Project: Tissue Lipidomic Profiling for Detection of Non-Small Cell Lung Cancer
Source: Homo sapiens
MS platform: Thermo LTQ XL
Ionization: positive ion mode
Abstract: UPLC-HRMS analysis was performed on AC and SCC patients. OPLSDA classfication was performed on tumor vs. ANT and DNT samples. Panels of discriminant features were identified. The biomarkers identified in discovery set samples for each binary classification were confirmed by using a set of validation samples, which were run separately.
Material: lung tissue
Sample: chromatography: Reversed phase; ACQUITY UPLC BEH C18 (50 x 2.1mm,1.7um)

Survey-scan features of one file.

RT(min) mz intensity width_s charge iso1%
11.73 630.6180 9.1e5 8 - -
11.73 828.6942 7.9e5 20 - -
11.73 671.6160 6.7e5 18 - -
11.73 512.3132 6.6e5 9 - -
11.73 648.6282 5.4e5 18 - -
11.75 871.6243 3.7e6 35 - -
11.75 795.6367 9.9e5 32 - -
11.75 1135.7892 8.9e5 24 - -
11.75 685.2027 5.9e5 9 - -
11.75 297.2423 5.9e5 14 - -
11.75 227.0702 4.9e5 14 - -
11.75 352.3204 4.4e5 14 - -
11.77 874.6674 6.8e6 28 - -
11.77 655.5654 7.0e5 14 - -
11.77 991.7481 6.7e5 5 - -
11.79 773.6260 7.0e6 15 - -
11.79 102.0917 5.1e6 145 - -
11.79 614.5868 1.3e6 32 - -
11.79 734.6374 9.1e5 11 - -
11.79 810.6336 8.2e5 13 - -
11.79 236.1491 6.0e5 26 - -
11.79 757.6222 6.0e5 22 - -
11.79 360.1500 5.6e5 25 - -
11.81 828.6468 1.2e6 37 - -
11.81 856.6206 8.6e5 15 - -
11.81 291.2164 7.2e5 26 - -
11.81 612.5919 6.7e5 26 - -
11.81 151.0613 6.2e5 78 - -
11.81 104.1154 4.9e5 30 - -
11.81 190.6473 4.7e5 29 - -
11.83 875.6710 4.6e6 30 - -
11.83 646.5763 2.5e6 39 1 48
11.83 865.6500 6.0e5 26 - -
11.83 122.0714 5.9e5 12 - -
11.85 866.6622 7.9e6 29 1 53
11.85 664.6227 1.7e6 22 - -
11.85 620.5607 1.2e6 22 - -
11.85 631.5631 7.5e5 22 - -
11.87 632.5971 2.2e6 31 1 49
11.87 824.6145 1.3e6 18 - -
11.87 512.1972 9.6e5 45 - -
11.87 990.7441 7.6e5 22 - -
11.87 800.5540 7.0e5 38 - -
11.87 793.6251 5.6e5 8 - -
11.89 204.0865 5.7e5 45 - -
11.91 868.6689 1.5e6 34 - -
11.91 748.6909 1.1e6 28 - -
11.91 750.5898 6.0e5 15 - -
11.93 604.6026 8.1e5 17 - -
11.93 575.5591 5.0e5 13 - -
11.93 654.5785 4.5e5 8 - -
11.95 770.6031 5.8e6 35 - -
11.95 826.5718 1.2e6 14 - -
11.95 789.5443 1.1e6 61 - -
11.95 264.2683 6.4e5 15 - -
11.95 103.0950 4.4e5 14 - -
11.97 858.7130 1.7e6 21 - -
11.97 606.5812 1.3e6 35 - -
11.97 593.5699 9.3e5 35 - -
11.97 690.2447 6.7e5 22 - -
11.97 137.0457 6.1e5 25 - -
11.99 853.6774 3.0e6 28 - -
11.99 821.6513 2.1e6 25 - -
11.99 665.6265 8.9e5 41 - -
11.99 865.5786 6.9e5 26 - -
11.99 187.1525 5.5e5 33 - -
11.99 279.2319 5.3e5 6 - -
12.01 782.5663 1.6e6 25 - -
12.03 857.7098 2.4e6 32 - -
12.03 773.5313 6.5e5 8 - -
12.03 894.6204 6.4e5 11 - -
12.03 226.1200 5.6e5 15 - -
12.05 872.6494 1.1e6 19 1 85
12.05 130.1590 8.7e5 27 - -
12.07 756.5503 3.9e6 74 1 43
12.07 771.6069 3.2e6 33 - -
12.07 592.4991 2.2e6 31 1 20
12.07 607.4695 1.2e6 17 - -
12.07 588.5706 1.1e6 15 1 47
12.07 783.5692 1.0e6 32 - -
12.07 186.0437 9.8e5 7 - -
12.07 970.7167 7.5e5 38 - -
12.07 682.4852 7.0e5 9 - -
12.07 600.5712 6.5e5 12 - -
12.07 622.6128 6.5e5 15 - -
12.07 774.5410 5.7e5 11 - -
12.07 138.0548 5.2e5 24 - -
12.09 586.5404 2.2e6 22 1 44
12.09 602.5481 4.9e5 8 - -
12.11 615.5902 6.5e5 41 - -
12.11 660.5984 5.0e5 14 - -
12.11 386.3533 4.6e5 14 - -
12.13 882.6055 9.2e5 40 - -
12.15 591.4954 6.5e6 28 - -
12.15 358.3675 7.2e5 11 - -
12.15 795.5700 5.2e5 11 - -
12.15 123.0554 4.8e5 12 - -
12.17 784.6132 4.5e6 24 - -
12.17 118.0864 1.6e6 67 - -
12.17 844.6868 1.0e6 26 1 79
12.17 847.6884 8.9e5 44 - -
12.17 738.5813 8.5e5 53 - -
12.17 569.5692 7.5e5 40 - -
12.17 839.6975 5.7e5 19 - -
12.18 680.4794 3.6e6 66 - -
12.18 685.5047 2.2e6 39 - -
12.18 670.5360 1.0e6 40 - -
12.18 369.4281 1.0e6 17 - -
12.18 280.2633 8.7e5 75 - -
12.18 654.5788 7.9e5 15 - -
12.18 165.6404 6.1e5 24 - -
12.18 905.5932 5.7e5 19 - -
12.18 264.2682 5.5e5 9 - -
12.21 366.1392 1.7e6 37 - -
12.21 551.5031 1.6e6 35 1 46
12.21 735.6017 1.1e6 12 - -
12.21 739.6267 6.8e5 42 - -
12.22 627.5339 4.8e6 34 1 51
12.22 287.2365 2.5e6 22 - -
12.22 820.6557 1.1e6 40 - -
12.22 838.6869 1.0e6 16 - -
12.22 124.0870 1.0e6 53 - -
12.22 757.6226 9.4e5 49 - -
12.22 415.2110 8.3e5 20 - -
12.22 655.5639 6.6e5 6 - -
12.22 628.3743 5.6e5 22 - -
12.22 540.5352 5.2e5 6 - -
12.22 685.2023 5.0e5 7 - -
12.24 103.1121 4.3e6 41 - -
12.24 269.2261 1.1e6 18 - -
12.24 288.2402 9.0e5 18 - -
12.24 662.5237 6.9e5 11 - -
12.24 838.5580 5.2e5 24 - -
12.24 530.3247 4.5e5 9 - -
12.26 749.5862 2.6e6 53 - -
12.26 671.5601 1.0e6 13 - -
12.26 846.6368 1.0e6 18 - -
12.26 146.9802 6.8e5 51 - -
12.26 896.6355 6.6e5 8 - -
12.26 627.5898 5.6e5 7 - -
12.28 122.0813 5.2e6 28 - -
12.28 361.2732 3.7e6 28 1 31
12.28 681.4830 1.8e6 57 - -
12.28 694.5455 1.2e6 18 - -
12.28 772.5257 9.6e5 55 - -
12.28 398.2325 7.1e5 52 - -
12.28 360.1498 6.8e5 21 - -
12.28 780.6258 6.1e5 9 - -
12.28 298.2738 4.5e5 16 - -
12.30 665.5809 5.0e6 27 1 24
12.30 664.4564 4.9e6 60 - -
12.30 313.2733 3.9e6 29 1 21
12.30 270.3152 1.1e6 43 - -
12.30 641.5855 8.8e5 15 - -
12.30 290.2686 8.5e5 40 - -
12.30 686.5051 8.3e5 18 - -
12.30 826.5720 7.2e5 13 - -
12.30 203.1793 7.1e5 31 - -
12.30 779.6571 5.1e5 35 - -
12.32 577.5184 3.6e6 28 1 58
12.32 855.6949 1.8e6 31 - -
12.32 662.6301 1.4e6 24 - -
12.32 279.1590 9.1e5 61 - -
12.32 756.6311 6.7e5 29 - -
12.32 700.5269 6.4e5 35 - -
12.34 633.4851 2.8e6 31 1 43
12.34 988.7270 8.6e5 25 - -
12.34 809.6529 7.7e5 35 - -
12.34 660.5543 5.9e5 12 - -
12.34 136.0868 4.9e5 14 - -
12.36 902.6987 3.9e6 31 1 54
12.36 340.3484 1.0e6 34 - -
12.36 284.2945 7.3e5 38 - -
12.36 595.5289 7.3e5 22 - -
12.36 762.5288 6.8e5 24 - -
12.36 366.3727 6.2e5 14 - -
12.38 619.5180 1.3e6 28 - -
12.38 792.6689 7.3e5 73 - -
12.40 385.3503 3.7e6 53 1 16
12.40 443.4204 8.5e5 51 - -
12.40 637.5585 6.7e5 25 - -
12.40 304.2999 6.5e5 13 - -
12.40 847.6371 5.4e5 18 - -
12.40 443.4041 5.1e5 32 - -
12.40 766.5389 4.6e5 9 - -
12.42 898.6655 1.7e6 33 1 82
12.42 296.2583 1.1e6 54 - -
12.42 172.2058 7.9e5 68 - -
12.42 454.2924 6.5e5 19 - -
12.42 866.5885 5.2e5 6 - -
12.42 842.6528 5.2e5 15 - -
12.44 452.3214 4.2e6 128 - -
12.44 682.6342 2.4e6 21 1 57
12.44 340.2926 1.2e6 35 - -
12.44 692.5223 8.1e5 64 - -
12.44 236.1491 8.1e5 31 - -
12.44 778.6168 7.1e5 21 - -
12.44 880.6929 6.8e5 15 - -
12.44 797.6634 6.7e5 15 - -
12.44 118.0653 6.6e5 79 - -
